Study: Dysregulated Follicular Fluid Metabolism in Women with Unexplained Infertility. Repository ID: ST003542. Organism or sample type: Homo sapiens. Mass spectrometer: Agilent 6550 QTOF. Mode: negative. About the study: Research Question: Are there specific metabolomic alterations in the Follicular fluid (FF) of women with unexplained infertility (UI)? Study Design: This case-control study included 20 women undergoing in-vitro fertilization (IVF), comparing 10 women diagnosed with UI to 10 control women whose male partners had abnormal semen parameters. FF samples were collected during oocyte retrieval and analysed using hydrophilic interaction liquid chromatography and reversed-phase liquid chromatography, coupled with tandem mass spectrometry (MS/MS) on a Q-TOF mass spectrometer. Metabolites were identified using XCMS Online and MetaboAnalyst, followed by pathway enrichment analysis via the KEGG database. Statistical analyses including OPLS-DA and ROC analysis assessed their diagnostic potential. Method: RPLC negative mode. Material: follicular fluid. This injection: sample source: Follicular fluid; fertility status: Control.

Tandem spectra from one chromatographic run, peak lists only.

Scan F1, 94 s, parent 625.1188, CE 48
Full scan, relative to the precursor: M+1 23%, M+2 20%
strong (>30%): 237.090 203.082
medium (5-30%): 245.090 238.095 379.003 239.092 233.939 152.914 319.004 337.012 203.058 116.036 267.073 325.015 283.994 381.007 228.831 342.069 365.040 240.097 106.981 238.041

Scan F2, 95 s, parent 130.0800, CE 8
strong (>30%): 114.016 128.050

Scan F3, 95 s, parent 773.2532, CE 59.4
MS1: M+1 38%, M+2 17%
strong (>30%): 237.090 245.090
medium (5-30%): 203.080 283.039 238.093 116.036 204.084 246.095
weak (<5%): 260.874 201.102 267.073 268.078 260.852 239.087

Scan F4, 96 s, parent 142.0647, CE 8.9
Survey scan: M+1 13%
strong (>30%): 142.064
medium (5-30%): 116.040 102.028 140.040

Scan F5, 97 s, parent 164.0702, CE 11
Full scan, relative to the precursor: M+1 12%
strong (>30%): 147.044 121.006 109.066 124.005
medium (5-30%): 114.984 119.936 137.990 121.834

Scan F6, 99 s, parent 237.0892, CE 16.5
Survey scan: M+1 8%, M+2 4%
strong (>30%): 237.090
medium (5-30%): 106.976
weak (<5%): 207.078 105.124 193.057 157.086 127.935 235.074

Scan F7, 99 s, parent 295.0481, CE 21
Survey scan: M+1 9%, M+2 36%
strong (>30%): 237.090
medium (5-30%): 238.092
weak (<5%): 239.088

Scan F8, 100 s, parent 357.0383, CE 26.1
strong (>30%): 237.090
medium (5-30%): 238.095 106.975 130.894 239.084 142.058 113.893 203.083 167.913 175.933 116.026 203.044 207.924 300.071 320.980 103.922 245.091 283.037 170.880 142.070 112.901 234.997

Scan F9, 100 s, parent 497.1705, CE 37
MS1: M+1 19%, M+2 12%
strong (>30%): 237.089
medium (5-30%): 238.090
weak (<5%): 239.090

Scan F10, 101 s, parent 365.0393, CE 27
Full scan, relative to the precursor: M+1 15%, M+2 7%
strong (>30%): 256.982 221.039 130.067 125.002 269.103 111.053 257.978 245.975 248.064 127.086 188.952 142.064 106.978 203.079 116.991 245.079
medium (5-30%): 302.961 131.990 217.086 245.047 187.081 246.098

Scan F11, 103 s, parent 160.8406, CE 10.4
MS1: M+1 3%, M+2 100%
strong (>30%): 160.839
medium (5-30%): 112.825 118.029 116.926

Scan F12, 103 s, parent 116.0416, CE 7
strong (>30%): 116.050
medium (5-30%): 116.021

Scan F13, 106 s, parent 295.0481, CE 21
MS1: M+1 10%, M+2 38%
strong (>30%): 237.089
medium (5-30%): 238.093
weak (<5%): 106.978

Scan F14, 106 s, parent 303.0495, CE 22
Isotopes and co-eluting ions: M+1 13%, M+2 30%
strong (>30%): 203.080 245.093 116.036
medium (5-30%): 116.049 201.103 204.083 159.094 142.063 267.077 210.054 201.069 202.078
weak (<5%): 157.964 203.041 245.045 130.064 128.997 202.980 246.080 246.065 184.083 144.869

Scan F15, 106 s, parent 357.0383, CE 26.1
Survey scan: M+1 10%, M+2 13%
strong (>30%): 237.089
medium (5-30%): 238.091 321.011 142.066 218.850 167.919 323.029 130.066 245.090 191.956 274.995 239.082 319.021 298.065 300.986 320.941 267.067 189.951 141.010 192.960
weak (<5%): 198.107 277.025

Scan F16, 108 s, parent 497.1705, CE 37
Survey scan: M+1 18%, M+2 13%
strong (>30%): 237.090
medium (5-30%): 238.093 239.085
weak (<5%): 106.982

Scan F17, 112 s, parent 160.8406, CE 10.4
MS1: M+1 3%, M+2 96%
strong (>30%): 142.999 116.923
medium (5-30%): 142.980

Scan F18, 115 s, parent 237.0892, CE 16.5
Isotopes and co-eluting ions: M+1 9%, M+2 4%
strong (>30%): 237.089
medium (5-30%): 106.979
weak (<5%): 180.893 156.944 163.037 235.068 193.065 165.026 106.964 171.115 164.068 220.857 151.027 138.938 193.086 178.904

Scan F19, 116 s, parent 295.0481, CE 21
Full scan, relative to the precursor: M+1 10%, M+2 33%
strong (>30%): 237.089
medium (5-30%): 238.091
weak (<5%): 239.083 106.979 238.055

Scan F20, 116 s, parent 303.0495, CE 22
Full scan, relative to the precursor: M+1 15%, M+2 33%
strong (>30%): 203.080 245.091 116.037
medium (5-30%): 159.091 246.086 204.076 194.988 117.039 245.034 201.097 142.066 282.962 247.099 205.057
weak (<5%): 224.996 206.977 142.052 230.971 237.094

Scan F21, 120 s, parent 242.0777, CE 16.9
strong (>30%): 168.042 203.079 116.043
medium (5-30%): 152.995 242.077 201.102 159.090 142.066 130.059
weak (<5%): 168.068 167.065 129.044 169.043 154.978 153.991 185.060 136.926

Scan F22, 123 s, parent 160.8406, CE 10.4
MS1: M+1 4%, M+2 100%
strong (>30%): 160.841
medium (5-30%): 118.996 116.915
weak (<5%): 118.018

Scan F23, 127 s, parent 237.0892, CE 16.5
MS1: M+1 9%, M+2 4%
strong (>30%): 237.088
weak (<5%): 178.886 235.077 193.065 126.949 193.038 165.008 207.078 159.038 156.958 219.236 106.978

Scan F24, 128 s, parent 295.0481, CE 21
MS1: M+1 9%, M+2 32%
strong (>30%): 237.089
medium (5-30%): 238.092

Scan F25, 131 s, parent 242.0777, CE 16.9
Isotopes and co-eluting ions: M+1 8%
strong (>30%): 203.080 116.046
medium (5-30%): 168.041 159.090 201.098 130.059 183.093 242.079 204.079 152.992
weak (<5%): 142.062 142.048 178.993 186.048 202.072 114.053 165.081 148.055 174.093 156.079

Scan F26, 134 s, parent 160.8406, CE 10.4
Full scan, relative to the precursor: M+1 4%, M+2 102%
strong (>30%): 160.841
medium (5-30%): 118.032 152.335

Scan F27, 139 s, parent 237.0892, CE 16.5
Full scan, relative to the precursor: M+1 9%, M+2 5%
strong (>30%): 237.089
weak (<5%): 106.977 207.077 235.072 221.004 175.078 172.924 151.031 157.064 159.873 156.955 193.056 158.928 130.886 203.793

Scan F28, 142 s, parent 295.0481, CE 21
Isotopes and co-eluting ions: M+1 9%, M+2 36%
strong (>30%): 237.089
medium (5-30%): 238.093 239.085
weak (<5%): 207.081

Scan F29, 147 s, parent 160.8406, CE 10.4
strong (>30%): 160.839 118.025
weak (<5%): 127.196

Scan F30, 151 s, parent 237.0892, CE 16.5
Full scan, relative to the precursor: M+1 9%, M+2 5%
strong (>30%): 237.089
medium (5-30%): 106.981 193.062
weak (<5%): 195.966 207.078 132.990 136.006 152.038 108.986 138.946 144.869 108.961 235.130 209.061 201.823

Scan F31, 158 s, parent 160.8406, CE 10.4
strong (>30%): 160.840
medium (5-30%): 118.030 116.912 142.995

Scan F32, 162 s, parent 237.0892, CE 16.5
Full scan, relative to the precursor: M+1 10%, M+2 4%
strong (>30%): 237.089
weak (<5%): 108.976 106.956 172.875 208.085 163.028 193.062 150.021 207.067 140.895 106.978 143.856 178.897 201.878 158.924 217.992 220.858 140.981 138.946 207.042 200.920 157.059

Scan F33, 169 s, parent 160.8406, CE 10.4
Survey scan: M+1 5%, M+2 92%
strong (>30%): 160.842 118.030 123.887 104.942
medium (5-30%): 146.024

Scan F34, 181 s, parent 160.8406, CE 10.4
strong (>30%): 160.839
medium (5-30%): 129.848 129.865

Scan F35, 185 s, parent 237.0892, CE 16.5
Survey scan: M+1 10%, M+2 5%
strong (>30%): 237.089
medium (5-30%): 106.978
weak (<5%): 216.984 194.065 192.897 210.081 147.001 128.886 193.049 147.915 208.054

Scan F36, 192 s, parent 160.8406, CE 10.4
strong (>30%): 160.838
medium (5-30%): 118.006 118.893 144.986 118.029

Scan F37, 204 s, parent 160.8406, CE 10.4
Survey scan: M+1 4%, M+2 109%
strong (>30%): 129.865 116.923 121.063
medium (5-30%): 118.915

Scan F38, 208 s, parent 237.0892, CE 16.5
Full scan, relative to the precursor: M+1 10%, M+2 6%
strong (>30%): 237.087
medium (5-30%): 200.916
weak (<5%): 193.051 106.978 190.982 200.959 130.994 218.973 207.037 235.080 191.016 140.993 108.975 207.072 219.845

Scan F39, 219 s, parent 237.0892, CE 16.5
strong (>30%): 237.088
medium (5-30%): 154.993
weak (<5%): 207.077 144.867 106.961 188.958 160.835 106.981 196.979 156.955 178.969 167.032 174.861 117.919 179.007 130.994 167.144 219.839 141.006 107.014 195.022 157.059

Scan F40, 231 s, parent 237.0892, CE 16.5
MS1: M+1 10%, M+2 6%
strong (>30%): 237.089
medium (5-30%): 216.989 106.982 154.916
weak (<5%): 218.984 140.993 193.059 219.002 164.025 195.084 160.967 176.963 171.115 201.829 200.916 221.234 144.869 137.007 207.082 153.998 195.048 195.109

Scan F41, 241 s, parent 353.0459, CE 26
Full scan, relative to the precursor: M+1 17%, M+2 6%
strong (>30%): 353.048
medium (5-30%): 195.044 289.081 196.048 273.087 195.025
weak (<5%): 210.994 152.049 228.088 318.876 289.045 182.988 155.970 273.052 139.053 204.983 231.040 193.009 171.946 130.989 147.005 160.058

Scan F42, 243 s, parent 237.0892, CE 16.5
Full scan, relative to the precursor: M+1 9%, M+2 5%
strong (>30%): 237.087
medium (5-30%): 130.991 160.830 108.969 190.977 193.062
weak (<5%): 106.974 221.834 170.087 130.890 107.089 216.988 197.001 166.016 199.027 194.822 147.992 220.859 207.078 155.901 182.944 222.828

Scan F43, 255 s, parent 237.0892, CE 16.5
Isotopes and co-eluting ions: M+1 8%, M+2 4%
strong (>30%): 237.090
medium (5-30%): 160.839
weak (<5%): 106.977 192.884 201.830 192.825 223.028 145.041 128.882 144.869 124.985 193.067 158.841 220.966 216.968 217.995 208.085 207.087 216.989 195.104 221.282 200.968

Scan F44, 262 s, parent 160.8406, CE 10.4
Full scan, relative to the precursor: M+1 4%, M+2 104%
strong (>30%): 160.841
medium (5-30%): 122.173 130.118

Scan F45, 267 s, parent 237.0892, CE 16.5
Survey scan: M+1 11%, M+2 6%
strong (>30%): 237.090
medium (5-30%): 106.975 207.047 136.043 135.998
weak (<5%): 135.005 201.834 177.074 120.932 202.899 152.008 217.995 235.072 150.030 143.840 193.065 178.993 145.028 216.971 110.916 149.001 157.070

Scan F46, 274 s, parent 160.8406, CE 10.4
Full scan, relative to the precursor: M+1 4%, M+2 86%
strong (>30%): 160.839
medium (5-30%): 142.965 116.893
weak (<5%): 120.875 116.909

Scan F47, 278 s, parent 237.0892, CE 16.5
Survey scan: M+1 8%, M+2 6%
strong (>30%): 237.089
medium (5-30%): 201.958
weak (<5%): 194.886 235.074 130.865 106.979 195.045 216.990 201.815 207.077 137.027 176.990 158.073 200.911 221.821 150.972 116.908 201.839 152.028 190.891 200.979 194.065

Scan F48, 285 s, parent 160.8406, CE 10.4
strong (>30%): 160.841
medium (5-30%): 118.923 120.956

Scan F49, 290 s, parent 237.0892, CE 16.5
strong (>30%): 237.089
weak (<5%): 198.961 150.992 156.929 193.106 108.979 218.965 129.864 200.812 195.138 218.911 165.935 200.961 182.946 106.974 133.066 104.988 203.833 158.920 154.907 172.911 102.967

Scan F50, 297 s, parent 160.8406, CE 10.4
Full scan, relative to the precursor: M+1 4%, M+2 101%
strong (>30%): 160.840
medium (5-30%): 101.951 118.030
weak (<5%): 118.915

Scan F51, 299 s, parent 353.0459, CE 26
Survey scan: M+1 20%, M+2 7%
strong (>30%): 353.041 195.044
medium (5-30%): 195.025 184.051 271.044 274.092 273.078 272.084 146.003 272.068 289.077 290.354 180.056 229.970 155.985 145.025 217.014 319.017 266.965 237.079 272.984 183.044

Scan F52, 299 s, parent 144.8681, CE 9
strong (>30%): 144.869
medium (5-30%): 144.842 145.035
weak (<5%): 145.134

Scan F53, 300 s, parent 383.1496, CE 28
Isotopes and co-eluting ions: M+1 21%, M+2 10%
strong (>30%): 383.151
medium (5-30%): 255.992 254.988 260.991 279.000 321.085 278.971 364.968 276.977 264.993 208.975 298.992 162.837 201.009 155.972 274.930 295.791 315.972 154.960 245.014 125.872 316.937

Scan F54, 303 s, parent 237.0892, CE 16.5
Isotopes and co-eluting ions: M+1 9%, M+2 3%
strong (>30%): 237.089
weak (<5%): 195.135 207.075 216.994 104.996 178.965 158.911 218.969 191.011 216.966 198.991 159.046 138.913 192.889 193.227 200.891 157.047 200.966 136.049 154.054 217.969 163.004

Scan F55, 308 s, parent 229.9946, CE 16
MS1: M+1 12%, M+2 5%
strong (>30%): 161.013 229.993 162.023
medium (5-30%): 161.989 178.986 115.028 141.010 147.007 178.017 190.992 190.976 174.846 209.969 170.883 163.018 178.960 174.873 214.900 209.987 189.969 102.020 116.994

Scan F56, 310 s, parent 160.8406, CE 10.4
strong (>30%): 160.841 118.029 119.033
medium (5-30%): 122.940 118.051

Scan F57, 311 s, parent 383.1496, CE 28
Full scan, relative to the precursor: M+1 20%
strong (>30%): 383.147 229.995 230.997 231.994
medium (5-30%): 209.980 161.016 229.964 155.985 166.200 162.021 298.993 322.991 231.948 232.958 256.986 158.990 162.841 146.985 239.993 267.062 183.022 201.117

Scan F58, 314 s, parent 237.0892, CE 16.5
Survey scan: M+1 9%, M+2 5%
strong (>30%): 237.087
medium (5-30%): 106.980 128.024 140.977 216.986 216.964 174.901 169.001 210.998 167.085
weak (<5%): 219.845 202.910 130.994 125.872 142.985 178.095 172.914 178.997 106.965 116.990 173.992 149.989

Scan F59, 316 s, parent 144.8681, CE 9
strong (>30%): 144.869
medium (5-30%): 102.019 126.992

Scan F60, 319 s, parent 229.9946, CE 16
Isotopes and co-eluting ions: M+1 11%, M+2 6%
strong (>30%): 229.994 161.013 162.017 209.988
medium (5-30%): 161.990 194.885 182.024 145.032 141.008 115.029 154.980 160.985 177.083 214.926 183.031 113.014 147.010 148.016 210.993 163.985 151.027 190.991

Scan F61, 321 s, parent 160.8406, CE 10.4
strong (>30%): 160.839
medium (5-30%): 140.994 118.878 142.971 118.901 118.991
weak (<5%): 118.931

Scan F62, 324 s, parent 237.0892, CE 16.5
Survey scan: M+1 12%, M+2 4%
strong (>30%): 237.088
medium (5-30%): 106.976 191.025 160.840 130.990 207.037 202.924 154.885 156.911 125.018 181.946
weak (<5%): 174.869 170.978 207.017 185.977 135.005 152.967 154.915 190.887 156.934 219.023 177.031

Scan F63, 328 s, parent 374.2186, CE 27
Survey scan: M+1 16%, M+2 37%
strong (>30%): 266.948 294.985 266.960 211.009 101.021 272.150 283.003 244.132 307.958 278.988 262.139 242.959 286.994 256.946 191.927 277.990 257.984 274.992 166.993 112.973 223.019 217.112
